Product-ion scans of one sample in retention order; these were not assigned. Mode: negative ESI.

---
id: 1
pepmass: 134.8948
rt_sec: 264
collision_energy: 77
mz: [45.930, 99.926, 134.894]
intensity: [6, 21, 100]

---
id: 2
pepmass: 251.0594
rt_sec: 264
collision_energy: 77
mz: [69.459, 81.014, 98.654, 108.022, 144.342, 144.694]
intensity: [100, 94, 98, 98, 86, 88]

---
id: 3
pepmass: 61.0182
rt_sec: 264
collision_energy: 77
mz: [61.018]
intensity: [100]

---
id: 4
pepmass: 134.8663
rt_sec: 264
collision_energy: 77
mz: [57.898, 99.926, 134.866]
intensity: [1, 3, 100]

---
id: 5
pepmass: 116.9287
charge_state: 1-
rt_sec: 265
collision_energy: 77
mz: [41.629, 55.213, 99.926, 116.929]
intensity: [5, 4, 42, 100]

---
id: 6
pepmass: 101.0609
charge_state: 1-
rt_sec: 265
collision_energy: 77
mz: [100.934, 101.061]
intensity: [21, 100]

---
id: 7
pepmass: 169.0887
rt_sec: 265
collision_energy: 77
mz: [54.988, 152.063, 169.090]
intensity: [32, 100, 75]

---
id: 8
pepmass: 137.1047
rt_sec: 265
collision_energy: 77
mz: [59.014, 76.978, 90.096, 137.105]
intensity: [1, 1, 2, 100]

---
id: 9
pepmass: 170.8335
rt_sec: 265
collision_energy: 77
mz: [55.535, 66.634, 88.205, 111.553, 112.638, 170.833]
intensity: [19, 21, 20, 21, 19, 100]

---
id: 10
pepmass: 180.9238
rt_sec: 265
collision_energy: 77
mz: [59.014, 81.095, 83.025, 112.923, 180.924]
intensity: [12, 8, 100, 17, 19]

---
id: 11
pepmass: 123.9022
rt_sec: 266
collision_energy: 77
mz: [41.015, 82.041, 94.931, 123.902]
intensity: [20, 11, 6, 100]

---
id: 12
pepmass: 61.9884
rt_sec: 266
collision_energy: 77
mz: [45.994, 61.988]
intensity: [7, 100]

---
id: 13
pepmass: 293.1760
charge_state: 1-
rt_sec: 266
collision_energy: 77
mz: [71.014, 96.961, 113.056, 116.837, 141.057, 148.054, 192.116, 193.160, 220.147, 221.155, 221.182, 236.106, 236.134, 242.117, 269.054, 274.881, 293.179]
intensity: [8, 4, 3, 3, 3, 3, 8, 3, 50, 100, 6, 59, 4, 3, 3, 7, 4]

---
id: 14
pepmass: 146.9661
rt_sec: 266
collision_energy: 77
mz: [45.993, 61.988, 71.050]
intensity: [3, 100, 9]

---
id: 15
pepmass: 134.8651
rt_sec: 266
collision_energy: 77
mz: [70.964, 81.895, 99.926, 134.866]
intensity: [1, 1, 2, 100]

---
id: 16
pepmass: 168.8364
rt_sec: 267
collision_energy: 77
mz: [83.433, 168.837]
intensity: [19, 100]

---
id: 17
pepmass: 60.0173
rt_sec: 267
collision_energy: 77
mz: [60.017]
intensity: [100]

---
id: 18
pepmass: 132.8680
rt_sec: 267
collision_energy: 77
mz: [47.702, 69.032, 76.158, 85.750, 132.868]
intensity: [1, 1, 1, 1, 100]

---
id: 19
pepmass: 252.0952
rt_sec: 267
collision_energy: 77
mz: [59.013, 73.562, 129.698, 153.066, 153.671, 170.092]
intensity: [27, 24, 26, 40, 24, 100]

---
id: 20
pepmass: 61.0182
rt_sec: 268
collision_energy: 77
mz: [61.018]
intensity: [100]

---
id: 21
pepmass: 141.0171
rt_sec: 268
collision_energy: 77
mz: [59.014]
intensity: [100]

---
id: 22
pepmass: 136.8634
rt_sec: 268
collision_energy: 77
mz: [59.014, 90.096, 93.035, 110.121, 136.863]
intensity: [4, 6, 4, 3, 100]

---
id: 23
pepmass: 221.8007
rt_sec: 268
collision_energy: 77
mz: [61.989, 103.036, 123.902, 221.801]
intensity: [42, 12, 100, 16]

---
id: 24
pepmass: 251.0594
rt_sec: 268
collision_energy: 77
mz: [52.069, 69.957, 71.040, 71.952, 78.109, 84.048, 88.993, 89.907, 99.018, 99.978, 119.073, 135.029, 139.175, 148.107, 156.187, 195.995, 210.241, 211.951, 216.038, 216.084]
intensity: [79, 66, 73, 100, 83, 75, 78, 75, 77, 75, 79, 75, 67, 76, 86, 77, 85, 78, 87, 76]

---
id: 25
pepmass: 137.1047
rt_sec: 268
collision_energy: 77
mz: [46.002, 47.934, 59.014, 78.009, 90.096, 137.105]
intensity: [1, 1, 1, 1, 2, 100]

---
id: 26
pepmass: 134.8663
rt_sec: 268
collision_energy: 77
mz: [41.741, 43.560, 58.297, 95.168, 99.926, 134.866]
intensity: [1, 1, 1, 1, 2, 100]

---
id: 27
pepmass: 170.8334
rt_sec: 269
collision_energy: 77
mz: [56.067, 154.069, 170.834]
intensity: [18, 24, 100]

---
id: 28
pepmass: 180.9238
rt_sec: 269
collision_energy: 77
mz: [41.015, 83.025, 92.977, 180.924]
intensity: [9, 100, 11, 24]

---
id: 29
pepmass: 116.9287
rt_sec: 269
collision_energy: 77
mz: [44.624, 59.341, 62.046, 99.926, 116.929]
intensity: [5, 5, 5, 33, 100]

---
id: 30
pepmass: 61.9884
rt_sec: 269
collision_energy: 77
mz: [45.994, 61.988]
intensity: [7, 100]

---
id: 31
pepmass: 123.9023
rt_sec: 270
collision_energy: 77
mz: [43.548, 85.541, 110.252, 121.656, 123.902]
intensity: [8, 7, 7, 7, 100]

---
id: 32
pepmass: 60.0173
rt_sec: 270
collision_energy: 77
mz: [59.014, 60.017]
intensity: [1, 100]

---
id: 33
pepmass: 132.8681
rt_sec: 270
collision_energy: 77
mz: [97.546, 132.868]
intensity: [1, 100]

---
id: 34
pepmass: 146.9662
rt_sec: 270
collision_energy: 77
mz: [45.994, 61.988, 71.050]
intensity: [4, 100, 9]

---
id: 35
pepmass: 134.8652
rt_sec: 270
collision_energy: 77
mz: [49.573, 81.326, 99.926, 134.866]
intensity: [1, 1, 2, 100]

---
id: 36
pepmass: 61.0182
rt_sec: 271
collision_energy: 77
mz: [61.018]
intensity: [100]

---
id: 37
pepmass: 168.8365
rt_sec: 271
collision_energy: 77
mz: [55.945, 66.910, 127.154, 152.063, 168.836]
intensity: [21, 20, 25, 58, 100]

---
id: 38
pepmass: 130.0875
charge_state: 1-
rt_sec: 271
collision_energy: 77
mz: [68.199, 130.088]
intensity: [5, 100]

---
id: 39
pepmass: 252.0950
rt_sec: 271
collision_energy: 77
mz: [102.056, 106.041, 153.066, 170.092]
intensity: [16, 26, 45, 100]

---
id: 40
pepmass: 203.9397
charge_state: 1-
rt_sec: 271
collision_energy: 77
mz: [46.239, 49.242, 50.692, 103.217, 106.042, 144.536]
intensity: [71, 74, 92, 85, 100, 75]

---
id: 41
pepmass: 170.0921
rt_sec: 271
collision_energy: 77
mz: [72.009, 97.076, 109.076, 153.066, 170.092]
intensity: [39, 6, 4, 100, 68]

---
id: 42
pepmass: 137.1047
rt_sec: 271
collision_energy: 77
mz: [86.866, 90.096, 96.913, 137.105]
intensity: [1, 1, 1, 100]

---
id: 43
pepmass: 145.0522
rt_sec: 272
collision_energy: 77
mz: [95.125]
intensity: [100]

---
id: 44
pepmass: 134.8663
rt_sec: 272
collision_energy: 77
mz: [54.592, 72.161, 99.926, 134.866]
intensity: [1, 1, 2, 100]

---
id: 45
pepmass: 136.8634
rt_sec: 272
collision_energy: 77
mz: [50.067, 92.977, 136.863]
intensity: [3, 4, 100]

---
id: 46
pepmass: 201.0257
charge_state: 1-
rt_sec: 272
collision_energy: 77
mz: [49.848, 51.152, 53.530, 59.014, 60.584, 65.444]
intensity: [9, 10, 8, 100, 10, 8]

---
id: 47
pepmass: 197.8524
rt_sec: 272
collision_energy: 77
mz: [55.453, 61.988]
intensity: [8, 100]

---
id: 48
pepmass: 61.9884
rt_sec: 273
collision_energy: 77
mz: [45.994, 61.988]
intensity: [7, 100]

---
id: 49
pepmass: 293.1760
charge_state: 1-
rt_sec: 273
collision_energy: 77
mz: [58.086, 71.014, 125.928, 192.116, 220.147, 221.155, 236.106, 274.881]
intensity: [3, 6, 4, 9, 50, 100, 56, 8]

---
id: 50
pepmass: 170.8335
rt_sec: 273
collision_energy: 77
mz: [154.069, 170.834]
intensity: [25, 100]

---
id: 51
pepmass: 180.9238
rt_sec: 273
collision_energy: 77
mz: [62.911, 83.025, 89.880, 92.977, 112.923, 128.099, 180.924]
intensity: [6, 100, 7, 7, 11, 7, 14]

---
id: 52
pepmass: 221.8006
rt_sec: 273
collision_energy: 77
mz: [61.989, 103.971, 123.902]
intensity: [43, 10, 100]

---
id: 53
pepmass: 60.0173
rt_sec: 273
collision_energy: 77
mz: [60.017]
intensity: [100]

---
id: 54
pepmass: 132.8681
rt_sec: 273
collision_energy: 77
mz: [65.015, 73.999, 124.110, 132.868]
intensity: [2, 1, 1, 100]

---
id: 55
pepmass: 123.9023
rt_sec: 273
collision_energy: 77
mz: [41.015, 43.962, 56.937, 80.080, 82.041, 116.958, 123.902]
intensity: [18, 5, 6, 5, 13, 6, 100]

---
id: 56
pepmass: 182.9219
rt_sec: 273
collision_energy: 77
mz: [83.025, 94.975, 114.921, 182.921]
intensity: [100, 11, 11, 19]

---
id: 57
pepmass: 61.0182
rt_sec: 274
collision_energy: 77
mz: [61.018]
intensity: [100]

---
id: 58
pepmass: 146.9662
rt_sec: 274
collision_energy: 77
mz: [45.994, 61.989, 71.050]
intensity: [4, 100, 6]

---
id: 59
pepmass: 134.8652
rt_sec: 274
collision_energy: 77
mz: [62.032, 63.887, 99.926, 102.120, 134.866]
intensity: [1, 1, 1, 1, 100]

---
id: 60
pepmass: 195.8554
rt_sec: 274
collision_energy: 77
mz: [61.847, 61.988, 85.611, 109.116, 129.957, 132.284, 140.789]
intensity: [9, 100, 9, 10, 11, 10, 9]

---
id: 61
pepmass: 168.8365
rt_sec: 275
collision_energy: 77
mz: [116.595, 152.062, 168.837]
intensity: [25, 63, 100]

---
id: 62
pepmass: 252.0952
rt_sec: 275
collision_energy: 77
mz: [50.114, 50.310, 56.669, 58.015, 59.275, 67.272, 79.732, 98.814, 131.569, 153.066, 170.092]
intensity: [22, 23, 25, 23, 25, 21, 21, 27, 27, 88, 100]

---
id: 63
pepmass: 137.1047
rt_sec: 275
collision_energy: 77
mz: [136.863, 136.892, 137.105]
intensity: [22, 2, 100]

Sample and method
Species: Escherichia coli
Acquired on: Thermo Orbitrap Exploris 240
Time: 4 h
Material: bacterial cell pellet
Treatment: untreated growth control
Strain: clinical isolate
Project: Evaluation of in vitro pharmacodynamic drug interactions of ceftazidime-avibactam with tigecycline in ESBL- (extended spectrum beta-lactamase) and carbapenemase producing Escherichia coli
